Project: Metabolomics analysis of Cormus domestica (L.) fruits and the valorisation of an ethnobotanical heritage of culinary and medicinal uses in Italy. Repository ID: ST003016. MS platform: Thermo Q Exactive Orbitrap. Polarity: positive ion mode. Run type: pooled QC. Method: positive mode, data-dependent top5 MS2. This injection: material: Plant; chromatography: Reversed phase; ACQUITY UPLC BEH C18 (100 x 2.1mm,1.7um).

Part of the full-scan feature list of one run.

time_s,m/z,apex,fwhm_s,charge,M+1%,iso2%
61,155.0463,2.4e6,9,-,-,-
61,193.0382,2.2e6,9,-,-,-
61,191.0912,1.8e6,12,-,-,-
61,234.0547,1.7e6,7,-,-,-
61,200.0803,1.6e6,8,-,-,-
61,168.0878,1.4e6,6,-,-,-
61,126.0618,1.1e6,7,-,-,-
61,285.0640,5.7e5,7,-,-,-
62,280.0603,4.1e6,7,-,-,-
62,281.0684,3.3e6,8,1,10,-
62,257.0861,1.7e6,8,-,-,-
62,289.0623,1.5e6,7,-,-,-
62,159.0501,1.4e6,9,-,-,-
62,213.0880,1.4e6,7,-,-,-
62,251.1068,1.3e6,7,-,-,-
62,284.0988,1.2e6,7,-,-,-
62,139.0332,7.9e5,8,-,-,-
62,207.0538,7.7e5,9,-,-,-
62,204.0079,7.5e5,9,-,-,-
62,177.0607,7.3e5,9,-,-,-
62,271.0654,5.7e5,7,-,-,-
62,293.0577,5.5e5,4,-,-,-
63,265.0958,6.7e6,9,1,11,-
63,119.0540,3.9e6,8,-,-,-
63,110.0487,2.8e6,7,-,-,-
63,235.0626,2.7e6,8,-,-,-
63,200.9910,2.6e6,9,1,13,-
63,205.1014,1.3e6,7,-,-,-
63,284.1338,1.2e6,8,-,-,-
63,222.0183,1.2e6,9,-,-,-
63,208.0026,9.2e5,9,-,-,-
63,148.0390,7.6e5,33,-,-,-
63,302.0860,7.2e5,7,-,-,-
63,138.0436,6.4e5,4,-,-,-
63,243.0567,6.4e5,7,-,-,-
63,146.0410,5.7e5,9,-,-,-
63,189.9921,5.6e5,9,-,-,-
63,293.0320,5.5e5,8,-,-,-
64,190.9999,5.0e6,9,-,-,-
64,197.9946,2.3e6,9,-,-,-
64,199.9929,1.0e6,9,-,-,-
64,124.9657,9.1e5,9,-,-,-
64,191.0752,8.6e5,8,-,-,-
64,312.1651,6.7e5,13,-,-,-
64,315.0552,6.0e5,7,-,-,-
64,183.0779,7.2e5,4,-,-,-
64,424.2174,6.6e5,9,-,-,-
65,234.1334,1.5e6,13,-,-,-
65,567.2258,6.9e5,8,-,-,-
66,331.0787,1.8e6,12,-,-,-
68,293.1229,2.7e6,10,-,-,-
68,607.2205,2.1e6,6,1,27,-
68,124.0756,1.1e6,8,-,-,-
70,152.0705,3.5e6,6,-,-,-
70,224.1126,2.8e6,14,1,10,-
70,294.1545,1.6e6,16,1,14,-
70,113.1072,5.5e5,19,-,-,-
71,252.1439,1.2e6,14,-,-,-
71,320.1338,1.1e6,14,-,-,-
71,130.9650,8.0e5,15,-,-,-
71,231.0173,6.5e5,8,-,-,-
72,151.0963,9.7e5,26,-,-,-
72,399.1258,8.1e5,6,-,-,-
72,164.0916,7.5e5,16,-,-,-
72,333.0788,6.9e5,6,-,-,-
73,168.0625,6.8e5,13,-,-,-
75,279.9875,7.7e5,81,-,-,-
76,212.0527,6.1e5,12,-,-,-
77,202.1072,1.6e6,18,-,-,-
77,203.1389,8.8e5,17,-,-,-
77,313.0891,5.5e5,11,-,-,-
78,253.1279,1.2e6,14,-,-,-
79,291.0839,9.9e5,12,-,-,-
79,139.0364,6.9e5,11,-,-,-
80,298.1859,1.3e6,12,-,-,-
80,257.2472,1.1e6,128,1,21,-
80,270.1546,1.1e6,14,-,-,-
81,188.1279,9.2e5,22,-,-,-
82,172.9922,1.9e6,98,-,-,-
82,189.1232,8.8e5,8,-,-,-
83,153.0520,2.9e6,24,1,8,-
83,148.0966,6.9e5,22,-,-,-
84,196.1542,8.7e5,19,-,-,-
85,268.1025,5.5e6,19,1,10,-
85,173.0781,2.4e6,19,-,-,-
85,399.1259,7.3e5,10,-,-,-
86,251.0759,1.2e6,18,-,-,-
87,215.0548,6.0e6,18,1,10,-
87,233.0654,4.6e6,18,1,10,-
87,263.0760,9.8e5,11,-,-,-
87,130.9650,8.7e5,10,-,-,-
87,303.0685,7.7e5,10,-,-,-
87,190.1435,7.4e5,15,-,-,-
87,289.0319,7.4e5,18,-,-,-
87,118.9425,7.3e5,94,-,-,-
88,169.0497,7.3e5,14,-,-,-
88,325.0892,4.3e6,23,1,15,-
88,159.1126,9.7e5,19,-,-,-
88,142.0861,6.0e5,22,-,-,-
92,130.9649,9.3e5,10,-,-,-
92,257.0993,5.8e5,27,-,-,-
92,190.0497,5.7e5,7,-,-,-
93,105.0032,8.3e5,98,-,-,-
94,139.0388,2.1e6,26,-,-,-
94,323.0736,1.0e6,7,-,-,-
95,318.1178,5.7e5,8,-,-,-
96,231.0837,5.6e6,10,1,9,-
96,172.9767,2.2e6,102,-,-,-
96,159.9690,1.5e6,104,-,-,-
96,287.1099,7.4e5,23,-,-,-
98,185.0782,2.8e6,14,1,8,-
98,87.0803,2.6e6,14,-,-,-
98,280.9954,1.0e6,103,-,-,-
98,177.9558,9.3e5,103,-,-,-
98,136.9530,6.8e5,84,-,-,-
98,249.0454,5.9e5,103,-,-,-
99,102.9701,3.6e6,104,-,-,-
99,265.0229,1.6e6,103,-,-,-
100,127.0356,7.7e5,7,-,-,-
101,201.1094,1.7e6,9,-,-,-
101,139.0180,7.8e5,108,-,-,-
103,232.1177,8.3e5,22,-,-,-
104,182.0289,8.4e5,104,-,-,-
105,262.1647,1.1e6,14,-,-,-
105,130.9649,9.6e5,11,-,-,-
106,120.9807,1.8e6,57,-,-,-
106,144.9973,1.4e6,96,-,-,-
106,245.0994,1.0e6,18,-,-,-
106,167.9713,7.1e5,102,-,-,-
106,261.0943,6.4e5,16,-,-,-
107,187.0079,1.3e6,109,-,-,-
108,141.0544,1.2e6,259,-,-,-
109,171.0986,8.3e5,14,-,-,-
109,113.9636,1.4e6,95,-,-,-
110,171.0654,6.1e5,52,-,-,-
111,244.2018,1.6e6,9,1,16,-
111,121.0075,1.0e6,111,-,-,-
111,399.1259,7.5e5,9,-,-,-
111,167.9632,7.0e5,105,-,-,-
112,317.1205,1.1e6,19,-,-,-
113,245.1358,1.2e6,25,-,-,-
113,121.9660,1.4e6,104,-,-,-
113,121.0840,8.9e5,11,-,-,-
113,116.9718,8.9e5,107,-,-,-
113,123.9643,6.2e5,104,-,-,-
114,159.0130,3.4e6,105,-,-,-
114,125.0596,2.4e6,13,1,9,-
114,111.0231,1.4e6,104,-,-,-
114,143.0701,1.2e6,15,-,-,-
114,130.9649,9.0e5,8,-,-,-
114,161.0807,8.5e5,13,-,-,-
118,136.1119,3.0e6,15,1,12,-
118,199.0573,9.3e5,15,-,-,-
118,190.1436,5.5e5,14,-,-,-
119,103.0541,6.2e5,11,-,-,-
121,206.0445,1.6e6,128,-,-,-
121,197.0778,5.6e5,15,-,-,-
122,141.9585,3.4e6,107,-,-,-
122,149.0024,2.1e6,313,-,-,-
122,161.9694,1.2e6,104,-,-,-
122,225.0730,1.2e6,13,-,-,-
122,220.1177,8.2e5,12,-,-,-
122,329.1204,1.5e6,15,-,-,-
122,303.1049,6.9e5,10,-,-,-
122,187.1327,5.6e5,31,-,-,-
123,145.0857,6.6e5,14,-,-,-
123,248.1491,6.4e5,13,-,-,-
124,130.9649,8.9e5,10,-,-,-
127,185.0780,1.8e6,12,1,9,-
127,211.0573,5.8e5,14,-,-,-
128,149.9608,2.6e6,104,-,-,-
131,174.0523,7.0e5,8,-,-,-
132,130.9649,9.5e5,9,-,-,-
134,134.0599,1.2e6,9,-,-,-
134,289.1256,1.1e6,36,-,-,-
135,153.0545,6.6e5,20,-,-,-
135,155.0338,1.2e6,17,-,-,-
135,339.0685,6.9e5,11,-,-,-
136,334.1129,6.8e5,12,-,-,-
138,150.9687,2.3e6,111,-,-,-
139,120.9807,1.7e6,19,-,-,-
139,148.9756,1.2e6,103,-,-,-
139,122.9737,6.3e5,109,-,-,-
139,315.1048,5.7e5,22,-,-,-
141,311.0736,3.7e6,8,1,13,-
141,289.0917,1.3e6,9,1,13,-
143,130.9649,8.6e5,9,-,-,-
143,183.0624,8.5e5,12,-,-,-
143,155.0699,5.9e5,49,-,-,-
145,197.0779,6.3e5,14,-,-,-
148,261.9769,1.2e6,11,-,-,-
148,191.0387,5.6e5,9,-,-,-
149,339.1049,6.8e6,6,1,14,-
149,137.0596,4.6e6,7,1,9,-
149,334.1494,1.2e6,7,-,-,-
149,262.9850,8.8e5,11,-,-,-
149,207.0238,7.1e5,11,-,-,-
149,147.0439,6.2e5,13,-,-,-
149,245.0994,5.8e5,7,-,-,-
150,247.0123,1.6e6,11,-,-,-
